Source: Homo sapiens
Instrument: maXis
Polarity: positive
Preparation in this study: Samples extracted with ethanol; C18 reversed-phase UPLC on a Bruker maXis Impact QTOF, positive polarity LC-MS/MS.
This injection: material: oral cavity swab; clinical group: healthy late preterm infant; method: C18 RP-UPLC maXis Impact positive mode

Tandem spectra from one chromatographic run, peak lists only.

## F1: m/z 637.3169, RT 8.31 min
ProductMz	intensity
147.1191	8
239.0512	4
337.0288	29
338.0328	4
393.0927	38
394.0964	6
469.1266	5
525.1891	33
526.1926	9
581.2529	100
582.2567	34
583.2589	6
637.3168	38

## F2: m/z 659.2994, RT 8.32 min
ProductMz	intensity
123.1192	1
126.0668	1
145.1078	1
315.1447	1
319.2306	1
391.1738	1
435.3280	1
582.2532	1
583.2690	2
655.4548	2
656.4641	3
657.4659	46
659.2992	100

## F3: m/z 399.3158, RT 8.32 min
ProductMz	intensity
99.0449	4
105.0341	3
147.1197	5
311.2970	6
380.3259	10
381.3282	5
397.3018	16
399.3125	100

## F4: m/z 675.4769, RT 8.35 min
ProductMz	intensity
133.0900	1
155.1088	1
163.0728	1
193.1229	2
243.1013	1
283.2684	2
337.1099	20
338.1168	2
365.1415	42
366.1451	4
581.2562	4
582.2570	1
637.3203	3
638.3169	2
672.4539	7
672.9530	4
673.4944	19
675.4759	100

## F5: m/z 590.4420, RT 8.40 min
ProductMz	intensity
87.0461	4
108.0854	3
115.0765	2
117.0925	4
157.1234	3
175.1342	3
180.9923	3
215.1298	2
411.3688	6
412.3753	3
587.3386	4
587.4219	100
588.4260	39
590.4419	3

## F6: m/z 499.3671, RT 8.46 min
ProductMz	intensity
173.0831	1
443.3206	1
479.3481	1
496.3377	2
497.2782	1
497.3860	8
499.3676	100

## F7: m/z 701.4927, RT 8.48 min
ProductMz	intensity
117.0918	1
133.0873	1
184.0742	1
309.2841	2
310.2875	1
311.2899	1
365.1415	1
697.9810	1
698.5297	1
699.4758	3
701.4916	100

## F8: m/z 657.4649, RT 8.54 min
ProductMz	intensity
85.1032	2
133.0866	3
149.0594	3
337.1108	2
338.1096	2
424.3763	2
654.4482	5
655.3583	2
655.4481	9
655.9139	2
657.4641	100

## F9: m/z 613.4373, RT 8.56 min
ProductMz	intensity
109.1049	3
123.1199	2
133.0871	3
135.1208	2
221.1424	2
279.2407	2
317.1763	8
397.2248	2
610.3306	2
610.4034	2
611.4170	28
611.9174	11
613.4375	100

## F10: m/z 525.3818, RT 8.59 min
ProductMz	intensity
151.0758	1
187.0632	1
211.0979	3
251.0593	2
269.0677	2
522.6041	3
523.3663	14
523.6032	3
525.3836	100

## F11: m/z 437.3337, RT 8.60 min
ProductMz	intensity
109.1025	5
133.1024	7
135.1197	8
159.1181	10
161.1339	5
171.1124	4
173.1343	16
203.1822	5
255.2158	6
311.2792	62
312.2812	12
324.2871	9
419.3372	7
420.3913	4
423.3307	8
437.3291	100

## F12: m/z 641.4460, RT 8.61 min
ProductMz	intensity
117.0922	3
133.0866	1
157.1078	1
175.1340	2
177.1141	1
186.1314	1
233.1784	1
297.2835	1
303.1436	2
305.1601	6
313.2026	2
325.2015	5
326.2035	1
337.1089	5
338.1110	2
365.3456	2
389.2581	2
447.2960	3
505.3441	2
563.3847	1
621.4268	2
622.4331	1
638.4282	2
638.5179	1
638.9261	1
639.4418	4
639.9228	1
641.4457	100

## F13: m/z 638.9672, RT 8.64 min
ProductMz	intensity
115.0741	18
117.0919	42
133.0873	24
157.1217	29
175.1366	19
199.1356	41
200.1393	15
233.1788	16
303.1432	25
305.1612	49
313.2014	19
325.2010	100
331.2075	14
337.1090	73
365.3448	39
389.2550	30
447.2999	41
505.3437	24
563.3821	15
581.2556	14
621.4263	17
622.4356	17
635.4172	22
635.4788	28
636.4465	19
636.4846	16
637.3748	17
637.4205	43

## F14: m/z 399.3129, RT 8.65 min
ProductMz	intensity
81.0712	4
107.0884	4
109.1024	56
159.1156	5
397.3011	3
397.3390	4
399.3126	100

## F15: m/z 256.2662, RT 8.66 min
ProductMz	intensity
83.0880	6
84.0816	11
95.0870	5
98.0980	6
238.2560	21
256.2658	100

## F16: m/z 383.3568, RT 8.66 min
ProductMz	intensity
67.0563	5
81.0688	9
109.1027	100
381.3370	6

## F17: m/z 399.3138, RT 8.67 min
ProductMz	intensity
95.0868	4
97.1031	4
109.1019	91
397.3022	4
397.3364	4
399.3133	100

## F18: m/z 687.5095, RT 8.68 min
ProductMz	intensity
118.0870	2
133.0855	2
349.0524	2
349.1889	13
350.1912	2
351.0738	6
573.4089	2
640.4446	2
684.4565	4
684.5005	2
685.4947	48
687.5115	100

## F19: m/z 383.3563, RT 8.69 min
ProductMz	intensity
81.0717	12
83.0886	7
109.1028	100
159.1185	8
381.3326	10

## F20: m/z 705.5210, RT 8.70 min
ProductMz	intensity
108.0884	1
115.0767	3
117.0936	6
133.0874	2
175.1366	2
184.0735	4
195.1249	1
199.1353	2
233.1815	2
365.1392	26
366.1439	5
369.0866	2
377.3252	2
542.4518	6
543.4545	2
702.4992	7
703.4847	9
705.5206	100

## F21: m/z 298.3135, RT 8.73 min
ProductMz	intensity
83.0880	5
97.1041	4
102.0920	6
256.2669	55
257.2694	12
298.3120	100

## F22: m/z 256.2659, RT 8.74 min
ProductMz	intensity
69.0713	4
70.0666	10
81.0732	5
83.0874	9
84.0826	12
95.0841	4
97.1048	6
98.0982	11
111.1178	5
112.1133	6
238.2541	19
256.2661	100

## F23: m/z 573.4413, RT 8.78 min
ProductMz	intensity
89.0617	1
133.0863	1
149.0623	1
199.1317	3
217.1096	1
257.0357	1
261.1139	3
337.1067	5
338.1104	1
570.4482	2
571.4250	6
573.4417	100

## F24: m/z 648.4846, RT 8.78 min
ProductMz	intensity
87.0452	5
99.0831	6
108.0875	7
115.0773	4
117.0922	16
137.1076	2
157.1245	5
159.1414	2
175.1360	5
184.0731	7
233.1800	4
291.2212	2
337.1090	100
338.1113	12
645.4122	3
645.4902	11
646.4563	4

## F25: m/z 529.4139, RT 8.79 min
ProductMz	intensity
133.0901	1
199.1322	1
526.3962	1
527.3652	1
527.4120	1
529.4148	100

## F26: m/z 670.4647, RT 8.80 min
ProductMz	intensity
99.0823	1
115.0787	1
117.0919	3
157.1059	1
175.1347	3
186.1250	1
227.1298	1
233.1756	2
325.2023	1
331.2090	1
365.1419	1
371.2426	1
389.2532	1
447.2939	2
448.2959	1
487.3335	1
505.3439	3
563.3846	2
621.4247	1
622.4280	1
667.3994	1
667.5196	5
668.4647	1
668.5255	3
670.4673	100

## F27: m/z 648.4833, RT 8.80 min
ProductMz	intensity
79.0679	3
87.0456	6
99.0824	5
108.0873	10
115.0769	7
117.0924	12
137.1075	5
157.1237	8
175.1342	15
184.0765	6
233.1781	5
278.9940	3
337.1081	100
338.1124	11
645.4396	4
645.4957	8
646.4893	4

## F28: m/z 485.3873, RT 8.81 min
ProductMz	intensity
199.1372	2
483.3464	2
485.3872	100

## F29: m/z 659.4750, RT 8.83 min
ProductMz	intensity
81.0343	11
87.0462	11
99.0820	16
115.0767	22
117.0923	70
157.1094	17
157.1235	19
175.1350	48
186.1268	11
233.1779	24
255.1602	17
305.1616	25
313.2003	23
331.2138	20
371.2429	17
389.2542	62
390.2581	12
447.2977	62
448.2987	9
505.3424	45
506.3443	16
563.3823	34
564.3896	18
621.4241	29
622.4357	11
656.4853	13
657.4987	100
659.4667	22

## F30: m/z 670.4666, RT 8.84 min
ProductMz	intensity
99.0846	1
117.0925	3
157.1043	1
175.1348	3
186.1261	1
207.0007	1
233.1780	2
313.2029	1
325.2080	1
331.2138	1
353.0150	1
365.1439	1
371.2411	1
389.2567	2
407.2068	3
447.3011	2
448.3061	1
505.3474	2
506.3481	1
563.3837	1
617.3137	1
621.4213	2
667.3964	1
667.5176	5
667.9637	1
668.3867	1
668.5297	2
670.4662	100

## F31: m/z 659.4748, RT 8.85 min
ProductMz	intensity
81.0331	7
99.0813	6
115.0777	22
117.0916	42
157.1037	9
157.1237	12
175.1346	26
186.1252	11
233.1770	13
291.2193	6
305.1621	29
313.2016	10
331.2142	14
371.2403	8
389.2541	30
445.2876	7
447.2986	30
448.3027	6
503.3259	9
505.3388	24
506.3418	7
561.3760	6
563.3799	20
564.3802	8
621.4272	18
622.4241	5
656.4897	10
657.4998	100

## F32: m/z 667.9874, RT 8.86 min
ProductMz	intensity
87.0462	11
99.0793	10
115.0759	28
117.0917	30
157.1062	21
175.1331	20
186.1274	20
233.1747	14
278.9936	15
313.1997	10
325.2038	19
353.0222	10
365.1406	29
371.2499	9
387.2415	13
389.2556	21
390.2631	8
407.2119	18
429.3054	8
447.2965	27
503.3159	9
505.3370	17
563.3840	14
621.4338	15
664.4786	12
665.3948	11
665.5034	100
666.3823	10

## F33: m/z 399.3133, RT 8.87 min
ProductMz	intensity
95.0868	3
397.3318	35
399.3122	100

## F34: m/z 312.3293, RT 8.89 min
ProductMz	intensity
88.0777	15
95.0500	1
105.0350	10
149.0607	30
150.0629	2
310.3185	3
312.3292	100

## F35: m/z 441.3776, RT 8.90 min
ProductMz	intensity
95.0870	3
107.0867	2
109.1019	2
119.0869	1
121.1018	2
123.1186	2
133.1032	2
135.0824	1
135.1183	4
137.1332	2
147.1179	2
149.0979	4
149.1341	2
161.1336	2
175.1494	2
177.1656	3
189.1648	3
191.1809	2
205.1983	1
215.1816	1
233.1921	4
235.1717	4
287.2388	8
288.2429	2
423.3665	3
438.3499	12
439.3549	5
441.3776	100

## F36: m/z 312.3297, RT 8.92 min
ProductMz	intensity
88.0774	10
95.0852	2
105.0353	25
116.9730	6
118.9684	5
135.0815	7
135.1209	2
139.9873	4
141.9853	3
147.0870	2
149.0610	59
150.0676	3
189.1311	3
191.1783	2
232.1879	3
310.3103	2
312.3295	100

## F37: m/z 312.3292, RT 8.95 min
ProductMz	intensity
105.0342	38
106.0392	4
116.9729	8
135.0812	12
139.9879	11
149.0610	100
150.0651	6
273.2222	4
312.3306	73

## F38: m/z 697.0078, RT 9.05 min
ProductMz	intensity
85.1022	14
99.0812	18
108.0874	13
115.0769	26
117.0917	100
133.0878	23
157.1051	30
175.1336	45
177.1177	13
186.1252	28
197.1540	14
233.1765	29
313.1982	14
331.2073	17
371.2436	17
379.3591	20
389.2557	49
447.2970	85
448.3001	22
505.3399	55
506.3467	22
563.3834	40
621.4256	39
622.4243	14
679.4697	27
693.4686	52
694.4637	44
695.4796	28

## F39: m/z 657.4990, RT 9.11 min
ProductMz	intensity
101.0630	3
177.1192	3
282.2776	6
305.1603	14
337.1064	2
639.6226	2
654.4418	6
655.4537	11
655.4815	10
655.9411	4
657.4984	100

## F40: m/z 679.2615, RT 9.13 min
ProductMz	intensity
87.0449	3
99.0820	2
115.0766	4
117.0923	2
175.1361	3
337.1082	49
338.1116	10
365.1393	100
366.1421	18
367.1474	3
676.4653	3
677.3940	2
677.4535	7

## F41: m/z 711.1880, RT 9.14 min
ProductMz	intensity
87.0461	38
99.0817	28
108.0869	100
115.0747	23
117.0917	67
133.0858	18
137.1086	29
157.1217	43
166.1308	40
175.1343	46
176.1389	12
186.1256	15
195.1525	13
233.1775	30
331.2122	14
337.1082	21
365.1389	61
366.1422	61
447.2976	26
505.3401	25
563.3853	22
621.4253	29
622.4290	12
679.4638	18
707.5003	28
708.4286	11
708.5089	27
709.5251	57

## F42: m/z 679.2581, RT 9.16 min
ProductMz	intensity
87.0456	2
115.0784	2
157.1243	2
337.1083	46
338.1107	10
365.1402	100
366.1428	21
367.1459	3
676.4557	3
677.4596	4

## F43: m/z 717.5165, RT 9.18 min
ProductMz	intensity
115.0765	16
117.0916	100
157.1043	28
157.1231	30
175.1338	74
186.1259	42
215.1468	19
233.1754	48
313.2001	23
331.2125	22
389.2539	72
390.2582	16
409.2711	28
409.7747	16
429.2872	16
438.7934	16
447.2979	78
448.3001	16
467.3128	27
496.3346	21
505.3397	63
506.3434	23
563.3796	53
564.3890	18
621.4279	46
679.4691	46
680.4721	17
715.5398	54

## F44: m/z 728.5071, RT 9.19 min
ProductMz	intensity
117.0923	3
157.1039	2
175.1345	3
186.1247	1
233.1784	1
313.2008	1
331.2145	1
371.2430	1
389.2534	3
390.2609	1
447.2980	2
448.2925	1
505.3343	3
506.3439	1
563.3824	3
564.3831	1
621.4220	2
622.4243	1
679.4720	2
724.9800	4
725.3965	1
725.5031	13
725.8416	12
725.9786	1
726.1767	10
726.5101	6
726.8394	1
728.5070	100

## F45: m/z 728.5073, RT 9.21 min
ProductMz	intensity
99.0829	1
115.0765	1
117.0919	3
157.1046	2
157.1230	1
175.1332	2
186.1257	1
215.1452	1
233.1771	1
313.2024	1
331.2106	1
371.2412	1
389.2546	3
390.2561	1
447.2968	3
505.3402	3
506.3475	1
563.3811	3
621.4223	2
679.4709	2
680.4714	1
724.9786	2
725.5048	9
725.8394	9
726.1760	8
726.5093	5
726.8456	2
728.5067	100

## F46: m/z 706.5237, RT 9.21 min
ProductMz	intensity
79.0672	15
87.0458	37
99.0820	32
101.0968	8
108.0872	67
115.0758	44
117.0917	87
137.1081	21
157.1241	46
158.1256	12
159.1389	10
166.1286	15
175.1343	83
184.0755	34
195.1515	7
204.1527	6
233.1759	34
309.2299	8
365.1382	100
366.1440	20
367.1411	5
425.3170	6
651.3399	9
702.9677	16
703.4685	24
703.5358	19
703.9728	5
704.5427	7

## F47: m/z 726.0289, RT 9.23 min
ProductMz	intensity
99.0822	23
115.0764	25
117.0915	87
157.1034	36
157.1216	28
175.1337	71
186.1256	43
215.1470	38
233.1763	47
313.2001	29
331.2107	25
337.1084	24
389.2540	60
390.2561	16
409.2705	18
447.2967	100
448.3023	26
505.3398	79
563.3817	47
564.3818	18
621.4275	58
622.4299	27
667.3386	15
679.4675	42
680.4755	17
723.4010	72
724.4005	38
724.4770	64

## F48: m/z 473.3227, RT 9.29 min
ProductMz	intensity
249.0690	19
250.0729	3
305.1324	52
306.1346	11
361.1338	3
361.1961	100
362.1990	26
363.2031	3
417.2595	26
418.2637	7
473.3239	6

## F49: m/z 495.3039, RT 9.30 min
ProductMz	intensity
149.0595	1
247.0523	1
353.2670	1
495.3053	100

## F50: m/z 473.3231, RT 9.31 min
ProductMz	intensity
173.0359	2
249.0695	26
250.0723	3
305.1328	61
306.1346	9
361.1962	100
362.1991	25
363.2003	3
417.2583	23
418.2637	6
473.3228	5

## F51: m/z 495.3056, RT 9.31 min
ProductMz	intensity
337.1111	2
492.5559	2
495.3049	100
